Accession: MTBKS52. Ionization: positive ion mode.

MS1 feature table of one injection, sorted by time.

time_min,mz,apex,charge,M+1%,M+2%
0.05,158.002,1.7e1,-,-,-
0.06,112.958,1.0e1,-,-,-
0.08,102.009,1.1e1,-,-,-
0.09,154.963,7.9e0,-,-,-
0.09,130.004,7.1e0,-,-,-
0.11,128.955,3.5e1,-,-,-
0.12,145.932,2.7e1,-,-,-
0.13,145.925,1.8e1,-,-,-
0.13,135.943,9.1e0,-,-,-
0.14,118.945,1.3e1,-,-,-
0.14,139.017,7.1e0,-,-,-
0.15,186.957,2.5e1,-,-,-
0.17,111.028,1.1e1,-,-,-
0.19,128.950,3.5e1,-,-,-
0.19,139.964,1.9e1,-,-,-
0.21,155.006,7.9e0,-,-,-
0.24,143.959,1.9e1,-,-,-
0.24,112.957,1.1e1,-,-,-
0.27,130.967,4.2e1,-,-,-
0.27,107.952,9.1e0,-,-,-
0.28,118.941,1.4e1,-,-,-
0.28,135.948,1.3e1,-,-,-
0.29,106.994,9.1e0,-,-,-
0.34,143.956,1.9e1,-,-,-
0.36,186.957,2.2e1,-,-,-
0.38,112.958,1.2e1,-,-,-
0.38,139.983,1.1e1,-,-,-
0.40,102.094,1.4e1,-,-,-
0.44,145.928,2.3e1,-,-,-
0.44,118.943,1.4e1,-,-,-
0.46,135.945,1.0e1,-,-,-
0.46,159.962,9.0e0,-,-,-
0.46,114.968,1.3e1,-,-,-
0.46,184.980,8.1e0,-,-,-
0.47,102.088,1.1e1,-,-,-
0.48,158.005,1.7e1,-,-,-
0.49,149.954,8.1e0,-,-,-
0.50,113.962,4.7e1,-,-,-
0.50,117.937,2.5e1,-,-,-
0.52,102.094,1.1e1,-,-,-
0.53,139.018,8.5e0,-,-,-
0.54,143.960,2.2e1,-,-,-
0.55,112.963,8.3e0,-,-,-
0.56,113.964,4.3e1,-,-,-
0.56,142.955,1.3e1,-,-,-
0.56,102.013,1.0e1,-,-,-
0.57,139.958,1.0e1,-,-,-
0.57,195.910,9.6e0,-,-,-
0.57,163.938,7.1e0,-,-,-
0.58,158.000,1.9e1,-,-,-
0.58,154.965,9.1e0,-,-,-
0.59,128.952,3.6e1,-,-,-
0.59,118.942,1.5e1,-,-,-
0.63,158.959,5.9e1,-,-,-
0.63,186.956,2.1e1,-,-,-
0.65,135.940,1.4e1,-,-,-
0.67,146.163,3.9e1,-,-,-
0.68,146.166,4.8e1,-,-,-
0.69,129.136,1.1e1,-,-,-
0.70,643.862,5.7e1,-,-,-
0.70,524.895,5.6e1,-,-,-
0.70,412.914,5.1e1,-,-,-
0.70,100.025,4.4e1,-,-,-
0.70,528.866,4.1e1,-,-,-
0.70,497.903,2.9e1,-,-,-
0.70,170.068,1.8e1,-,-,-
0.70,567.822,1.6e1,-,-,-
0.71,270.946,5.8e1,-,-,-
0.71,527.877,4.8e1,-,-,-
0.71,256.940,4.4e1,-,-,-
0.71,296.942,4.3e1,-,-,-
0.71,152.038,3.6e1,-,-,-
0.71,703.786,3.3e1,-,-,-
0.71,443.871,3.1e1,-,-,-
0.71,105.003,3.1e1,-,-,-
0.71,110.264,2.0e1,-,-,-
0.71,871.799,1.5e1,-,-,-
0.71,897.782,1.3e1,-,-,-
0.71,102.025,1.0e1,-,-,-
0.72,701.789,4.5e1,-,-,-
0.72,132.999,3.4e1,-,-,-
0.72,115.990,2.7e1,-,-,-
0.72,153.953,1.3e1,-,-,-
0.73,117.948,3.7e1,-,-,-
0.73,116.984,2.9e1,-,-,-
0.73,513.803,1.4e1,-,-,-
0.79,957.500,4.0e1,-,-,-
0.79,1137.413,5.3e1,-,-,-
0.79,1089.446,4.6e1,-,-,-
0.79,1244.375,4.6e1,-,-,-
0.83,304.151,4.1e1,-,-,-
0.85,120.065,3.7e1,-,-,-
0.86,149.063,5.4e1,-,-,-
0.86,261.035,1.9e1,-,-,-
0.86,306.141,1.0e1,-,-,-
0.87,118.085,3.9e1,-,-,-
0.87,177.060,3.8e1,-,-,-
0.87,277.024,2.8e1,-,-,-
0.88,203.051,5.8e1,-,-,-
0.88,305.967,2.0e1,-,-,-
